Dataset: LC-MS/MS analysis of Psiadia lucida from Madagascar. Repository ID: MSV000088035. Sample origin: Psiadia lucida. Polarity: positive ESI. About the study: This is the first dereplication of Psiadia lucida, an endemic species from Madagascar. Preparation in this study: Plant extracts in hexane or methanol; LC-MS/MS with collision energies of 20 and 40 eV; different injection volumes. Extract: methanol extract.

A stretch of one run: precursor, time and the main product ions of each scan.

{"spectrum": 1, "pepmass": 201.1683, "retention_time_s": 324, "ions": [[55.935, 86], [56.965, 53], [72.937, 19], [79.054, 23], [81.069, 16], [84.959, 34], [90.948, 22], [91.054, 72], [97.007, 100], [108.958, 90], [123.945, 16], [125.002, 27], [125.961, 49], [126.969, 44], [131.975, 19], [138.991, 50], [146.962, 18], [176.981, 25]]}

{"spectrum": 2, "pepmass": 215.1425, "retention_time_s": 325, "ions": [[55.934, 15], [56.965, 58], [57.070, 72], [68.049, 23], [74.931, 19], [79.053, 15], [84.960, 33], [85.076, 100], [90.903, 45], [91.055, 39], [105.068, 14], [120.981, 16], [138.991, 80], [144.935, 53], [146.932, 19], [153.007, 18], [166.954, 17], [174.984, 19]]}

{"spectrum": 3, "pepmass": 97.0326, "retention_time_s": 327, "ions": [[53.939, 10], [55.934, 61], [56.936, 9], [56.965, 100], [60.958, 9], [62.991, 13], [65.925, 14], [66.927, 12], [67.926, 9], [72.933, 6], [74.974, 9], [77.988, 8], [86.992, 11], [88.025, 7], [90.949, 18], [91.052, 7], [92.985, 17], [95.019, 42]]}

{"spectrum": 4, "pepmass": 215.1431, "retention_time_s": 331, "ions": [[56.965, 45], [57.070, 63], [68.050, 15], [74.931, 13], [79.054, 13], [84.960, 30], [85.076, 100], [90.903, 20], [91.054, 27], [92.900, 15], [110.998, 11], [120.980, 14], [138.991, 64], [144.935, 48], [146.933, 14], [166.953, 12], [167.951, 12], [174.983, 15]]}

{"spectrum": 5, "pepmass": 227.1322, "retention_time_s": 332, "ions": [[55.054, 38], [55.934, 50], [56.965, 66], [67.054, 65], [79.054, 70], [84.959, 58], [91.054, 100], [93.070, 63], [105.070, 57], [107.086, 31], [108.958, 45], [120.980, 27], [125.962, 27], [131.085, 32], [138.992, 80], [153.007, 28], [154.964, 48], [174.984, 57]]}

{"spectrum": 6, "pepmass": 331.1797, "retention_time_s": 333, "ions": [[56.964, 32], [81.069, 24], [84.960, 35], [85.064, 24], [93.069, 29], [95.051, 25], [98.974, 43], [109.102, 23], [120.981, 21], [121.029, 21], [134.995, 28], [138.991, 100], [145.028, 25], [151.114, 20], [153.006, 26], [169.122, 54], [194.950, 25], [222.942, 22]]}

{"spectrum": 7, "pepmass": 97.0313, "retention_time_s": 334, "ions": [[51.023, 22], [53.014, 8], [53.939, 14], [54.034, 9], [55.934, 95], [56.935, 17], [56.965, 100], [57.935, 16], [62.990, 35], [65.926, 12], [68.945, 8], [71.951, 13], [77.006, 8], [77.989, 9], [81.936, 12], [86.994, 15], [90.947, 30], [95.019, 36]]}

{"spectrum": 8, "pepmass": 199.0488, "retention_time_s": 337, "ions": [[53.039, 16], [55.934, 67], [56.965, 44], [65.038, 14], [67.054, 18], [72.937, 20], [79.054, 25], [81.070, 27], [90.947, 14], [91.054, 79], [97.008, 100], [108.958, 77], [115.055, 15], [125.003, 20], [125.961, 52], [126.969, 43], [131.975, 15], [174.984, 40]]}

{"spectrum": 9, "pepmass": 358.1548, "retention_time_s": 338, "ions": [[53.039, 13], [55.018, 27], [79.054, 69], [85.028, 22], [91.054, 78], [98.975, 16], [103.055, 64], [105.033, 29], [105.045, 10], [105.070, 100], [115.055, 45], [117.070, 11], [119.049, 19], [133.065, 36], [134.997, 11], [153.007, 13], [161.059, 17], [177.006, 11]]}

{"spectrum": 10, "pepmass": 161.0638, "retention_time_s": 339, "ions": [[51.023, 100], [53.038, 45], [55.018, 46], [55.934, 30], [56.965, 56], [65.039, 24], [77.038, 47], [79.054, 19], [89.039, 38], [91.054, 20], [95.049, 18], [97.007, 38], [103.053, 17], [105.045, 27], [108.958, 67], [115.054, 31], [125.961, 24], [126.969, 41]]}

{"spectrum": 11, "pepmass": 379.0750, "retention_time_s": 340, "ions": [[56.965, 20], [84.960, 6], [98.975, 100], [116.986, 31], [134.996, 65], [138.991, 6], [153.007, 88], [158.997, 13], [161.029, 16], [163.039, 6], [177.007, 28], [195.017, 11], [205.016, 6], [223.027, 17], [235.026, 12], [237.043, 18], [249.046, 7], [331.216, 6]]}

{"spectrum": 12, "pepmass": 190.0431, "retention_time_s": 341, "ions": [[53.039, 12], [56.965, 100], [62.929, 93], [64.927, 44], [65.038, 13], [79.054, 14], [91.054, 37], [98.950, 44], [98.975, 28], [100.949, 26], [103.054, 16], [105.069, 13], [115.054, 39], [121.966, 86], [123.965, 35], [134.997, 21], [138.992, 12], [153.007, 34]]}
